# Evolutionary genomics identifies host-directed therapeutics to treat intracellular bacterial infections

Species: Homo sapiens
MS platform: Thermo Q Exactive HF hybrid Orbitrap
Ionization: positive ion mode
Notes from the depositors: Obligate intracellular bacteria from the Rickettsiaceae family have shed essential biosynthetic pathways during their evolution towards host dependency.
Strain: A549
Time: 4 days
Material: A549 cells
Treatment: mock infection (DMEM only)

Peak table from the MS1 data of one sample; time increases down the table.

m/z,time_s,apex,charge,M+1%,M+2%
734.5978,344,3.2e6,-,-,-
676.5267,344,2.8e6,-,-,-
792.8006,344,2.5e6,-,-,-
873.7042,344,2.5e6,-,-,-
788.9802,344,1.8e6,-,-,-
393.3057,344,1.1e6,-,-,-
786.9479,344,3.0e6,-,-,-
393.0416,344,1.5e6,-,-,-
864.6394,345,3.1e6,-,-,-
882.6067,345,1.9e6,-,-,-
393.2928,345,1.5e6,-,-,-
1524.1364,345,3.5e6,1,106,-
786.9713,345,3.2e6,1,78,-
674.5109,345,2.1e6,-,-,-
787.2100,346,3.6e6,-,-,-
720.5889,346,2.6e6,-,-,-
1509.1663,346,2.6e6,-,-,-
750.5895,346,9.6e6,1,24,-
1558.2074,346,7.8e6,-,-,-
1510.1113,346,5.7e6,1,86,-
840.5744,346,2.0e6,-,-,-
609.5244,346,1.8e6,-,-,-
782.6060,346,9.3e6,1,46,-
733.6257,346,7.1e6,1,44,-
1534.1837,346,6.9e6,1,106,-
809.5867,346,1.6e6,-,-,-
702.5394,347,4.6e6,-,-,-
785.5880,347,1.8e6,-,-,-
802.5729,347,3.3e6,-,-,-
1508.1663,347,2.9e6,-,-,-
1513.1383,348,8.1e6,-,-,-
631.5652,348,6.5e6,1,53,-
1523.1712,348,2.4e6,-,-,-
725.5311,348,1.6e6,-,-,-
756.5900,348,6.3e6,1,52,-
891.5962,348,4.8e6,1,50,-
808.6216,348,4.1e6,-,-,-
1489.1334,348,2.3e6,-,-,-
788.6506,348,2.0e6,-,-,-
703.5453,348,1.9e6,-,-,-
1580.1947,348,7.7e6,1,91,97
888.6474,348,6.7e6,1,48,-
1478.1190,348,6.5e6,1,90,47
1563.1541,348,5.0e6,-,-,-
728.6035,348,1.7e6,-,-,-
777.5628,349,1.0e7,-,-,-
1468.0723,349,5.1e6,1,90,-
803.5778,349,2.1e6,-,-,-
844.6538,349,1.9e6,1,71,-
354.2850,349,1.5e6,-,-,-
834.5971,349,1.3e6,-,-,-
813.0382,349,1.7e6,-,-,-
1569.2048,349,1.4e6,-,-,-
728.5503,350,8.5e6,-,-,-
688.5274,350,8.1e6,-,-,-
1560.1996,350,7.4e6,1,111,-
1514.1450,350,4.6e6,1,63,-
1542.1811,350,1.9e6,-,-,-
1444.0721,350,7.4e6,1,76,42
1508.0822,350,5.5e6,1,90,-
582.5094,350,4.8e6,-,-,-
1533.1676,350,3.0e6,-,-,-
1586.2091,350,2.3e6,1,79,-
1500.1337,350,1.9e6,-,-,-
564.5350,350,1.7e6,-,-,-
1492.1449,350,4.1e6,1,102,-
842.5902,350,3.8e6,-,-,-
816.6241,350,2.2e6,-,-,-
482.4932,350,2.2e6,-,-,-
814.6670,350,1.8e6,-,-,-
1571.2163,350,1.6e6,-,-,-
809.6555,351,5.8e6,1,75,-
777.6098,351,4.9e6,-,-,-
1495.0904,351,4.6e6,-,-,-
1507.1665,351,4.6e6,-,-,-
689.5314,351,4.0e6,-,-,-
1457.0754,351,2.2e6,-,-,-
745.6239,351,1.9e6,-,-,-
819.6555,351,1.8e6,-,-,-
741.5585,351,1.1e6,-,-,-
778.5658,351,3.6e6,-,-,-
1534.0959,351,2.5e6,1,138,-
1483.9290,351,1.6e6,-,-,-
718.8888,351,1.6e6,-,-,-
1568.1997,351,1.4e6,-,-,-
1462.0821,352,9.1e6,1,85,46
850.6309,352,2.4e6,-,-,-
718.2013,352,1.3e6,-,-,-
1466.9100,352,1.0e6,-,-,-
824.6139,352,9.7e6,1,52,21
1494.0841,352,4.9e6,-,-,-
1558.0961,352,3.5e6,1,73,-
1496.0998,352,2.7e6,1,59,-
1580.1628,352,7.5e6,1,104,-
1528.1299,352,5.2e6,1,80,-
1542.1432,352,4.8e6,1,95,-
855.6584,352,3.0e6,-,-,-
870.6723,352,1.9e6,-,-,-
1585.1175,352,1.2e6,-,-,-
718.9263,353,1.0e6,-,-,-
